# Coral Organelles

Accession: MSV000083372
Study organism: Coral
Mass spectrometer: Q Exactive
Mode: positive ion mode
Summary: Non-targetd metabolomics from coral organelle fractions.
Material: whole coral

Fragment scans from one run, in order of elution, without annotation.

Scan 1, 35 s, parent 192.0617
128.0193;999
146.0298;201
100.0244;155
110.0087;85
105.0033;71
118.0350;51
86.9927;38
151.0353;38
82.0139;31

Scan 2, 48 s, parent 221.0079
197.9918;999
179.9812;934
100.0244;445
118.0349;130
82.0139;95
202.9969;79
192.9491;77
174.9383;56
221.0081;42
157.0689;40
175.0788;39

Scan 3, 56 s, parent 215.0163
215.0164;999
183.0958;104
147.9637;65
128.9501;62
197.1275;61
186.9753;55
123.0812;53
128.0707;50
84.9596;46

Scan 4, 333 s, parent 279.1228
279.1207;999
251.1279;750
191.1068;712
209.1174;604
80.9480;573
123.0441;561
125.0235;484
219.1017;404
145.1014;348
177.0547;178
237.1120;152
233.1171;137
173.0961;131
105.0702;105
149.0233;96
261.1118;89
221.1146;88
215.1075;85
135.0439;84
149.0602;82
261.1463;77
193.0849;76

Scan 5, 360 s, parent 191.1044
191.1045;999
105.9629;262
167.9772;225
139.9820;146
116.9660;119
140.0299;98
168.0245;82
149.9526;77
167.9642;51
150.0140;42
75.9759;37

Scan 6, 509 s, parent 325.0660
267.0606;999
325.0663;519
237.1099;68
123.0416;53
229.0080;35

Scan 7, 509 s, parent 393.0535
325.0662;999
267.0606;752
335.1836;81
97.0651;72
101.0594;49
209.0805;49
149.0235;48
348.8621;45
163.0726;45
335.1460;45
363.7027;41
118.9498;41
293.2413;40
108.1452;38
84.9995;36

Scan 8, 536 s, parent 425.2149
123.0416;999
237.1102;672
425.2122;668
90.9767;435
181.0844;373
137.0576;362
220.9342;316
295.1496;305
179.0684;240
195.0990;198
351.1791;181
288.9230;172
277.1421;164
193.0835;157
121.0625;140
91.8675;114
197.0792;113
123.0805;96
223.0951;92
307.1505;82
165.0525;82
293.1350;81

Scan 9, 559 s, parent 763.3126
695.3256;999
533.2729;177
461.1269;129
123.0415;37
421.1304;32

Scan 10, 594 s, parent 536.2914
104.1070;999
132.1020;201
536.2928;53
86.0965;37

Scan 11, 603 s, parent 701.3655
701.3655;999
525.2830;825
299.1617;463
140.0684;297
359.1839;179
365.1740;133
123.0416;107
394.1732;81
91.8680;64
633.2119;63
393.1765;46
559.7445;42
160.1669;42
125.0209;40
162.8589;38

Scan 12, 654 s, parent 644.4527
104.1070;999
644.4522;738
132.1019;211
178.1074;49
86.0966;39

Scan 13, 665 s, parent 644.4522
104.1071;999
644.4525;790
132.1020;191
86.0966;42

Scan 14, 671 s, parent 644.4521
104.1070;999
644.4525;762
132.1020;200
86.0966;42

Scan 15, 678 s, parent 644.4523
104.1071;999
644.4524;798
132.1020;205
86.0966;42

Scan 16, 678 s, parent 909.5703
909.5715;999
459.3077;338
501.2460;127
849.5498;125
441.2255;101
431.3138;60
311.1451;44
711.5594;36
272.2783;35
632.9102;33
277.9880;33
283.8143;32
474.7814;30
470.5101;30
643.5486;30
346.2882;29
89.9407;26

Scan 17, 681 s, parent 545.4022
545.4074;999
123.0416;454
209.0785;283
237.1098;172
137.0574;156
181.0836;149
197.0785;140
193.0844;106
283.1153;101
195.0994;100
487.3774;93
223.0948;85
323.1462;75
211.0945;75
253.1053;75
179.0684;73
325.1605;70
267.1190;68
415.1965;65
235.1299;51
341.1578;49
91.8654;49

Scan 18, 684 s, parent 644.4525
104.1071;999
644.4525;816
132.1019;193
86.0966;46

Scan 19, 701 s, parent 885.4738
817.4865;999
515.2616;252
543.2935;210
299.0714;78
583.2927;61
347.1978;58
243.0840;49
259.0782;46
97.0284;33

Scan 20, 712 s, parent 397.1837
209.0786;999
397.1805;900
123.0417;505
237.1101;468
267.1206;317
193.0835;299
137.0574;183
207.0990;154
179.0685;123
323.1475;106
121.0617;80
177.0880;74
195.0984;73
181.0828;67
191.0667;65
223.0933;64
365.1536;63
379.3118;62
211.0933;61
309.1665;59
249.1084;54
309.1290;54

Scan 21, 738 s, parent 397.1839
209.0787;999
397.1799;829
237.1101;563
123.0417;562
193.0837;289
137.0573;264
267.1204;259
207.0993;230
121.0623;112
179.0683;109
223.0947;104
177.0881;95
323.1447;84
195.0981;83
181.0825;75
163.0723;70
365.1536;67
265.1026;63
179.1033;63
251.0877;62
235.1289;57
249.1086;55

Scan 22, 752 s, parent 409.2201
409.2226;999
237.1100;773
179.0679;394
123.0417;360
351.1786;268
195.0990;170
137.0572;131
179.1041;129
177.0884;126
223.0955;117
291.1573;116
221.1152;111
349.2009;99
193.0835;96
251.1268;94
335.1855;90
181.0847;81
235.1322;77
209.0799;69
163.0735;67
295.1528;66
277.1415;65

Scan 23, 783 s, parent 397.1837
209.0787;999
397.1807;916
123.0417;579
237.1101;498
193.0837;285
267.1208;251
207.0987;194
137.0574;173
121.0623;106
181.0836;104
179.0680;99
323.1442;84
379.3120;83
195.0984;83
249.1086;77
153.0515;74
223.0930;73
309.1656;72
177.0882;60
179.1038;60
265.1028;59
239.0874;57

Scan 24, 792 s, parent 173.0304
150.0143;999
122.0193;574
132.0036;179
99.0033;106
149.9406;79
173.0303;39

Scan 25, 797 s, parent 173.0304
150.0142;999
122.0193;559
132.0036;168
99.0033;100
149.9405;68
173.0301;37

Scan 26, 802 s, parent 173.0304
150.0143;999
122.0193;579
132.0036;158
99.0034;110
149.9405;105
90.9033;39

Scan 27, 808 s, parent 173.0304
150.0143;999
122.0193;571
132.0036;175
149.9405;163
99.0033;110
90.9033;52
131.9298;40
149.9805;35
148.9770;32
